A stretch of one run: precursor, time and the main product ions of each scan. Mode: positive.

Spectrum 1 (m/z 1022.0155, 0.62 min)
HIGH, over 20%: 943.975; 945.007; 850.576; 912.523; 845.695; 854.097; 102.999; 905.088; 943.695; 944.961; 524.800; 827.710; 845.556; 1001.956; 712.723; 821.622; 921.823; 559.714

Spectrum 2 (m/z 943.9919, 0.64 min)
HIGH, over 20%: 943.990; 51.956; 706.519; 720.657; 107.964; 787.116; 678.659; 740.800
MID, 5 to 20%: 317.199; 759.570; 695.663; 725.693; 941.751; 791.646; 788.837; 940.590; 774.707; 790.879

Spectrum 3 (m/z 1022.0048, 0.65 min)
HIGH, over 20%: 943.993; 945.000; 922.989; 103.058
MID, 5 to 20%: 821.708; 834.158; 839.565; 101.003; 936.450; 945.082; 943.816; 879.245; 945.315; 1017.978; 947.182; 771.647

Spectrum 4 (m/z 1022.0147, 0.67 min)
HIGH, over 20%: 943.994; 107.036; 944.977
MID, 5 to 20%: 774.192; 528.504; 673.763; 625.835; 719.626; 733.608; 944.999; 944.189; 724.788; 945.352; 880.603; 945.964; 822.832; 885.814; 946.056

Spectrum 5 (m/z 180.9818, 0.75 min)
HIGH, over 20%: 97.968; 136.117; 101.003; 159.976; 168.919

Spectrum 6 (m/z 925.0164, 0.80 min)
HIGH, over 20%: 922.011; 923.014
MID, 5 to 20%: 677.976; 789.992; 790.982
LOW, up to 5%: 321.930; 678.998; 565.970; 319.943; 453.872; 175.985; 433.934; 675.976; 167.945; 496.175; 678.960; 102.090; 186.044

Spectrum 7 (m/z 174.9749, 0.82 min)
HIGH, over 20%: 97.996; 98.862; 138.951; 167.951; 171.050

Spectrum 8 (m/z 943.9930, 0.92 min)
HIGH, over 20%: 485.837; 763.107; 513.783; 405.376; 661.739; 679.401; 764.014; 671.322; 697.812; 749.919; 235.070; 454.835; 133.984; 743.061; 470.776; 802.864; 786.759; 545.956

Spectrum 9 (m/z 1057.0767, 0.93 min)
HIGH, over 20%: 943.998; 944.985; 765.153; 782.361; 543.916; 137.073; 140.067; 651.431; 135.005; 523.898
MID, 5 to 20%: 136.069; 764.559; 733.786; 922.029; 678.981; 774.580; 755.839; 379.343

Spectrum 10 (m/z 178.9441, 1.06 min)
HIGH, over 20%: 101.002; 143.983; 118.078; 102.088; 117.073

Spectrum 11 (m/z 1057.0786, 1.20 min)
HIGH, over 20%: 943.984; 136.073; 944.950; 728.463; 752.340; 527.827; 887.213; 623.766; 866.906; 732.675; 503.954; 752.870; 1039.966
MID, 5 to 20%: 735.080; 944.995; 385.297; 496.786; 882.878

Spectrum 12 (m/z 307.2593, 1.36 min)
HIGH, over 20%: 187.900; 245.975; 218.856; 239.004; 174.903; 214.993; 176.785; 125.136

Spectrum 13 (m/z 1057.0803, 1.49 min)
HIGH, over 20%: 136.072; 943.989; 944.998; 137.073; 376.314; 787.904
MID, 5 to 20%: 141.023; 944.942; 864.056; 638.839; 901.559; 493.279; 563.956; 922.024; 570.098; 770.862; 837.375; 1008.633

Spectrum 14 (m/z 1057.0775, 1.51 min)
HIGH, over 20%: 943.987; 136.072; 944.990; 802.712; 84.864; 977.916; 133.978; 137.080; 327.156; 599.753; 738.771; 609.596
MID, 5 to 20%: 995.924; 810.904; 1005.911; 593.729; 696.803; 1043.867

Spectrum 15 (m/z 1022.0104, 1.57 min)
HIGH, over 20%: 943.994; 1007.961; 945.001; 685.041
MID, 5 to 20%: 944.950; 716.740; 435.522; 646.932; 924.568; 488.116; 944.063; 944.305; 946.992; 928.530

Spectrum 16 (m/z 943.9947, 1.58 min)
HIGH, over 20%: 943.993; 133.980
MID, 5 to 20%: 480.983; 661.651; 451.484; 491.923; 395.474; 728.688; 750.943; 107.968; 273.109; 500.226; 722.779; 746.956; 789.994; 677.970; 564.712; 759.520

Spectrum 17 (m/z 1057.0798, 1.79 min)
HIGH, over 20%: 943.985; 136.073; 946.013; 944.987; 728.774
MID, 5 to 20%: 107.966; 458.936; 727.652; 922.053; 154.078; 548.703; 944.081; 943.871; 498.487; 861.892; 88.116; 288.142; 654.676

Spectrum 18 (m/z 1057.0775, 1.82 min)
HIGH, over 20%: 943.985; 136.073; 945.022; 944.975; 684.079; 996.011; 139.080; 947.979; 260.920; 1006.441; 726.670; 637.767; 662.912
MID, 5 to 20%: 682.684; 637.682; 945.358; 946.019; 756.539

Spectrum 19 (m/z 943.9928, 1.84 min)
HIGH, over 20%: 943.994; 517.707; 891.309
MID, 5 to 20%: 738.766; 448.895; 618.914; 877.358; 630.725; 395.487; 903.048; 626.703; 922.011; 451.476; 571.144; 584.526; 742.742; 795.145; 924.884

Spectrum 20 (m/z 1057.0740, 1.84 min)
HIGH, over 20%: 943.998; 137.078; 513.531; 944.101; 114.098; 840.661
MID, 5 to 20%: 66.084; 897.130; 995.955; 136.072; 816.741; 944.478; 944.993; 945.999; 677.950; 930.607; 872.678; 974.526

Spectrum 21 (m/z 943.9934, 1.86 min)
HIGH, over 20%: 943.987; 943.995; 361.894; 677.991; 848.853; 657.715; 883.204; 435.469; 649.868
MID, 5 to 20%: 441.989; 810.852; 818.983; 860.619; 781.999; 755.625; 461.768; 841.989; 657.031

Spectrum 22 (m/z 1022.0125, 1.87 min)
HIGH, over 20%: 943.984; 811.629; 822.467; 513.927; 718.063; 827.698; 961.602; 583.987; 851.331; 943.321; 944.984; 672.457
MID, 5 to 20%: 909.915; 941.232; 893.223; 648.757; 944.496
LOW, up to 5%: 224.095

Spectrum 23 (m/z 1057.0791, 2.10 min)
HIGH, over 20%: 136.072; 943.990; 945.008; 526.529; 892.503; 1036.657; 848.574; 136.036; 104.903; 694.577; 837.761; 506.223; 873.830; 700.285
MID, 5 to 20%: 944.996; 686.350; 547.757; 860.642

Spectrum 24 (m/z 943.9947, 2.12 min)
HIGH, over 20%: 943.990; 708.706
MID, 5 to 20%: 908.228; 589.773; 150.964; 406.884; 451.492; 903.005; 510.931; 603.131; 774.625; 554.045; 680.782; 867.546; 580.730; 941.018; 583.819; 611.253

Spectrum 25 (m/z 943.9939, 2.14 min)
HIGH, over 20%: 943.999; 775.290
MID, 5 to 20%: 451.488; 645.739; 136.071; 107.958; 424.491; 395.475; 550.747; 748.344; 592.779; 646.705; 545.965; 582.747; 256.955; 451.522; 584.401
LOW, up to 5%: 435.274

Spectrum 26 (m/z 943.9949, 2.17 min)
HIGH, over 20%: 943.993; 133.978; 384.809; 506.742; 457.761; 395.982; 556.832; 902.018; 927.264; 511.814
MID, 5 to 20%: 269.065; 684.558; 549.823; 658.696; 136.068; 928.319; 263.757; 264.919

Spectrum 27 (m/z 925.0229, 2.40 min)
HIGH, over 20%: 922.008; 923.011
MID, 5 to 20%: 789.990; 565.956; 677.970; 790.980; 454.932
LOW, up to 5%: 341.932; 678.969; 453.948; 250.907; 247.934; 545.955; 563.954; 677.867; 648.686; 322.936; 657.967

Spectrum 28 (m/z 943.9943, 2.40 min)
HIGH, over 20%: 943.991
MID, 5 to 20%: 673.836; 451.489; 689.661; 476.768; 902.014; 536.856; 439.487; 753.707; 627.490; 789.985; 572.639; 668.649; 591.748; 329.255; 463.836; 687.827; 859.038

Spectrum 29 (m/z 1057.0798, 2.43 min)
HIGH, over 20%: 943.988
MID, 5 to 20%: 943.524; 500.454; 897.965; 769.167; 136.071; 772.007; 666.900; 817.102; 449.866; 989.508; 924.025; 1039.909; 710.398; 931.481; 945.004; 328.215; 392.315

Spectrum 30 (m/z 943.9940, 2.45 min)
HIGH, over 20%: 943.980; 619.919; 442.481; 723.411; 746.190; 746.745; 903.011; 571.724
MID, 5 to 20%: 736.641; 740.622; 716.336; 901.971; 277.084; 260.114; 804.302; 76.910; 698.722; 602.784

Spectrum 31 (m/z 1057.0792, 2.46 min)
HIGH, over 20%: 943.979; 136.070; 944.977; 895.568; 945.012; 154.078; 945.993
MID, 5 to 20%: 942.472; 577.474; 861.822; 877.099; 943.841; 924.339; 121.058; 790.029; 802.706; 372.954; 897.982

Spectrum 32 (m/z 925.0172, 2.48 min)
HIGH, over 20%: 922.007; 923.013
MID, 5 to 20%: 790.002; 566.968; 677.966; 341.938
LOW, up to 5%: 565.962; 545.943; 453.946; 791.000; 678.991; 565.967; 922.214; 259.942; 413.936; 678.958; 413.993; 247.902

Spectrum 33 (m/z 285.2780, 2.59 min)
HIGH, over 20%: 136.059; 139.980; 206.104; 45.005; 160.917; 194.064; 252.957; 238.885; 137.066; 171.089; 239.969; 226.927; 119.036; 137.967; 247.038; 274.839; 178.914; 234.957

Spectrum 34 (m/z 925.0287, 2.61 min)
HIGH, over 20%: 922.011; 923.011
MID, 5 to 20%: 677.977; 789.985; 925.030; 250.918; 566.969; 678.974
LOW, up to 5%: 453.954; 545.967; 565.966; 321.934; 543.967; 363.953; 458.796; 922.141; 125.986; 332.234

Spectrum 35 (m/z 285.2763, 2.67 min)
HIGH, over 20%: 136.062; 170.049; 95.082; 220.130; 242.938; 107.087; 259.886; 114.092; 198.932; 185.878; 208.037
MID, 5 to 20%: 138.021; 137.062
LOW, up to 5%: 261.325

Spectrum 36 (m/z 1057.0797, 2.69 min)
HIGH, over 20%: 943.994; 945.008; 136.073; 136.092
MID, 5 to 20%: 869.728; 834.791; 443.401; 944.120; 137.015; 921.969; 784.338; 735.615; 826.016; 941.385; 945.077; 765.308; 945.982; 943.224

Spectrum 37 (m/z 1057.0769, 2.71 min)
HIGH, over 20%: 136.073; 944.000; 944.999
MID, 5 to 20%: 669.982; 136.031; 809.696; 946.447; 945.070; 462.850; 576.995; 922.010; 789.984; 822.626; 172.861; 765.671; 939.577; 629.181; 946.013

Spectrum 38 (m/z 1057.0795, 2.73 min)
HIGH, over 20%: 943.994; 136.072; 945.000; 92.951; 135.973; 123.919
MID, 5 to 20%: 945.073; 135.000; 766.635; 902.664; 298.900; 805.115; 654.900; 712.664; 944.146; 640.797; 573.467; 821.251

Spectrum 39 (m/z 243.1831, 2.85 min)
HIGH, over 20%: 102.090; 123.117; 103.091; 128.102; 184.170; 167.067; 202.109
MID, 5 to 20%: 145.051; 84.910; 173.120; 158.096; 97.991; 198.152

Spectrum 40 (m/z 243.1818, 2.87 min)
HIGH, over 20%: 102.090; 123.115
MID, 5 to 20%: 128.107; 121.100; 95.085; 113.063; 54.939; 124.121; 136.059; 101.940; 185.169
LOW, up to 5%: 223.150; 110.097; 91.052; 169.953; 184.163; 101.023; 103.096

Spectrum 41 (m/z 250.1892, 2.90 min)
HIGH, over 20%: 116.105; 145.050; 123.115; 142.123; 117.105; 202.109; 101.027; 110.093; 123.083; 113.986
MID, 5 to 20%: 95.084; 239.944; 199.930; 124.990; 203.112; 134.975; 123.035; 198.907

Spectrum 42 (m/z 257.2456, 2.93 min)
HIGH, over 20%: 202.103; 123.117; 145.048; 102.090; 144.061; 236.951; 167.992; 160.993; 101.018; 193.133; 127.041; 170.018; 245.149; 86.869; 183.075; 198.924; 227.140; 154.927

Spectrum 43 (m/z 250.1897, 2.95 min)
HIGH, over 20%: 116.105; 102.090; 123.116
MID, 5 to 20%: 81.893; 128.030; 128.104; 234.948; 142.127; 100.010; 156.041; 172.098; 92.067; 117.107; 190.935; 87.044; 143.127; 159.109; 177.919

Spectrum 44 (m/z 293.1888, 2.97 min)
HIGH, over 20%: 202.105; 102.090; 145.048; 123.116; 146.053; 99.045
MID, 5 to 20%: 104.101; 110.099; 100.937; 154.947; 49.910; 94.961; 103.092; 128.109; 202.004; 274.991; 130.067; 160.128

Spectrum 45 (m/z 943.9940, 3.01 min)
HIGH, over 20%: 943.985; 693.314; 269.915; 512.169; 710.881; 923.002; 549.972; 659.631; 664.640; 696.289; 135.000; 424.893; 677.681; 679.900; 674.694; 944.003; 876.610; 341.943

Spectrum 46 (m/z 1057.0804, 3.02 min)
HIGH, over 20%: 136.073; 943.977; 136.126; 100.973; 133.985; 671.694; 774.958; 866.972; 929.599; 596.900; 921.969; 944.984; 488.829; 535.985; 758.907; 830.128; 943.346; 945.212

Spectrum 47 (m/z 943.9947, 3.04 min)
HIGH, over 20%: 943.987; 262.101; 386.466; 418.985; 739.875; 418.814; 681.744; 357.015; 538.250; 447.905; 128.941; 743.632; 595.821; 678.795; 694.200; 921.969
MID, 5 to 20%: 638.748; 478.225

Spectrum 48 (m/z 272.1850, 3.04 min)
HIGH, over 20%: 230.071; 167.071; 180.080; 202.043; 226.118; 154.996; 216.059; 182.929; 104.050; 211.094; 193.094; 102.086; 176.148; 122.966; 202.100; 123.116; 192.081; 177.805

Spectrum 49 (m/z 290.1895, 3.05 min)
HIGH, over 20%: 145.048; 202.107; 102.091; 229.111; 143.093; 154.006; 123.116; 246.108; 257.100; 245.102; 164.024; 207.168; 101.031; 77.086; 107.960; 168.036; 194.025; 144.070

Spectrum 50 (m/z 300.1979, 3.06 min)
HIGH, over 20%: 145.046; 202.104; 123.117; 99.043; 159.063; 216.124; 143.093; 115.037; 126.052; 116.106; 245.145; 203.108
MID, 5 to 20%: 156.101; 170.075; 89.081; 95.971; 112.998; 90.957

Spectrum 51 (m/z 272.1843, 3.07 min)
HIGH, over 20%: 230.071; 167.073
MID, 5 to 20%: 166.069; 201.031; 117.931; 180.077; 184.118; 125.015; 79.020; 118.063; 168.079; 164.923; 123.116; 134.938; 195.096; 145.048; 202.039; 203.049

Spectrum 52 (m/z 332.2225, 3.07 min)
HIGH, over 20%: 124.109; 290.171; 116.106; 166.161; 273.014; 165.069; 145.048; 168.162; 131.997; 193.031; 51.074; 91.051; 291.152; 133.021; 166.076; 151.147; 167.090; 167.163

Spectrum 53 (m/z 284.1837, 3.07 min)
HIGH, over 20%: 202.103; 145.049; 102.090; 123.117
MID, 5 to 20%: 107.060; 203.104; 101.020; 228.125; 132.929; 156.098; 183.107; 143.092; 144.046; 202.145; 126.055; 69.893; 115.068; 99.072

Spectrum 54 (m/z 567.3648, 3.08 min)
HIGH, over 20%: 202.108; 567.360; 485.282; 486.300; 284.181; 175.037; 150.951; 49.063; 324.210; 135.002; 141.987; 154.941; 156.103; 123.114; 166.157; 202.907; 106.902; 511.273

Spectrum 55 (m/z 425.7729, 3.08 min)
HIGH, over 20%: 202.106; 203.101; 145.052; 285.185; 123.116; 284.186; 200.178; 184.132
MID, 5 to 20%: 143.094; 126.015; 253.052; 63.001; 278.995; 102.090; 228.120; 169.095; 171.102; 227.139

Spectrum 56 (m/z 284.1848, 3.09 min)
HIGH, over 20%: 202.104; 145.049; 123.116; 203.108
MID, 5 to 20%: 175.087; 107.061; 150.863; 177.222; 143.094; 99.086; 156.098; 119.065; 126.060; 84.005; 144.037; 103.056; 96.086; 133.899

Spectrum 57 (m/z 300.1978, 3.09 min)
HIGH, over 20%: 123.116; 102.091; 216.121; 202.107; 145.047; 159.066; 99.043
MID, 5 to 20%: 103.090; 88.907; 227.146; 193.141; 116.106; 158.106; 217.120; 258.889; 85.051; 239.204; 176.086

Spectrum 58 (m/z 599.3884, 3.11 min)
HIGH, over 20%: 102.091; 567.397; 145.051; 113.055; 385.267; 434.771; 123.116; 202.106; 242.125; 216.125; 324.888; 396.826; 216.010; 298.188; 299.206; 411.284; 413.823; 161.941

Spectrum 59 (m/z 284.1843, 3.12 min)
HIGH, over 20%: 145.048; 202.105; 99.045; 124.118; 123.116; 225.103; 67.902; 101.019; 108.070; 220.958; 103.094; 255.143; 83.084; 63.946; 137.110; 117.058; 166.168; 236.917

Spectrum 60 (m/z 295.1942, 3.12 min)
HIGH, over 20%: 145.049; 202.109; 102.093; 143.088; 123.115; 136.061; 216.126; 245.144; 105.013; 156.096; 203.110; 184.091; 227.143; 233.078; 99.045; 227.122; 117.953; 143.056

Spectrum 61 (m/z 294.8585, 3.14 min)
HIGH, over 20%: 123.114; 202.105; 102.091; 216.122; 145.049; 143.092; 124.120; 99.041; 115.041; 159.066; 165.112; 209.049
MID, 5 to 20%: 115.066; 168.036; 57.955; 184.170; 162.078; 140.145

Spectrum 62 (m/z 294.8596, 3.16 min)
HIGH, over 20%: 202.105; 102.088; 216.124; 123.118; 159.066; 115.039; 145.048; 103.093; 121.095; 128.105; 140.145; 99.043; 210.112; 227.132; 126.056
MID, 5 to 20%: 162.080; 171.071; 193.144

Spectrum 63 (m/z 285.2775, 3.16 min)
HIGH, over 20%: 173.068; 145.046; 202.108; 123.114; 124.101; 156.098; 93.068; 96.086; 163.032; 149.004; 162.078; 113.059; 208.046; 227.131; 91.050; 275.001; 127.036; 119.078

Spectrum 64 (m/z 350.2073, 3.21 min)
HIGH, over 20%: 202.106; 123.113; 145.048; 222.111; 116.069; 216.122; 143.090; 107.048; 273.001; 227.143; 203.114
MID, 5 to 20%: 222.149; 147.080; 101.019; 114.053; 119.924; 147.061; 115.034

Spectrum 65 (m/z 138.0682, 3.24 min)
HIGH, over 20%: 118.070; 114.985; 52.972; 100.119; 91.880; 107.073

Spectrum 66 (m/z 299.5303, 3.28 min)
HIGH, over 20%: 116.108; 123.115; 159.072; 145.052; 95.090; 202.103; 136.992; 102.092; 171.099; 93.068; 280.037; 113.875; 115.034; 144.067; 101.019; 228.122; 203.106; 148.058

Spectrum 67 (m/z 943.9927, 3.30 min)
HIGH, over 20%: 944.006; 330.889; 607.235; 542.734; 578.714; 451.463; 760.734; 419.943; 574.059; 169.049; 339.870; 640.757; 918.648; 658.778; 677.992; 708.983; 922.011; 409.188

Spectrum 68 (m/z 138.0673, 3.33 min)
HIGH, over 20%: 127.011; 97.992; 54.066; 80.061; 115.057; 54.042; 125.012

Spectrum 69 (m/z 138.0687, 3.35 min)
HIGH, over 20%: 127.012; 109.082; 94.901; 125.011; 128.050; 98.971; 118.065; 100.020; 128.014; 72.888; 126.018

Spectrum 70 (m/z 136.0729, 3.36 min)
HIGH, over 20%: 125.020; 99.003; 89.040; 91.128; 110.873; 133.973; 111.925

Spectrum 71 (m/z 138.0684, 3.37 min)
HIGH, over 20%: 125.014; 100.997; 118.063; 89.040; 109.063; 120.953; 49.045; 117.056; 90.061; 107.069; 78.891; 118.038; 123.130; 128.046; 121.106; 115.053

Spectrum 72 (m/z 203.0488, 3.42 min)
HIGH, over 20%: 167.072; 168.079
MID, 5 to 20%: 166.065; 98.999; 125.015; 156.813; 137.083; 167.016; 66.042; 140.058; 104.046; 137.960; 58.899; 97.996; 187.139; 141.066; 148.943; 152.939

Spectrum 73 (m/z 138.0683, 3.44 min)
HIGH, over 20%: 125.013; 118.062; 127.015; 126.021; 113.101; 128.052; 115.058; 115.000; 63.091; 95.990; 131.123; 60.900; 119.067; 128.015

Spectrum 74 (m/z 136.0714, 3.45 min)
HIGH, over 20%: 121.141; 107.073; 97.866; 59.895; 119.071; 118.065; 92.122; 114.041
MID, 5 to 20%: 115.128

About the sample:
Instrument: maXis
Run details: run type: standard; dose: 10 µM; extract: methanol
Study: NIH Pharmacologically Active Library
Accession: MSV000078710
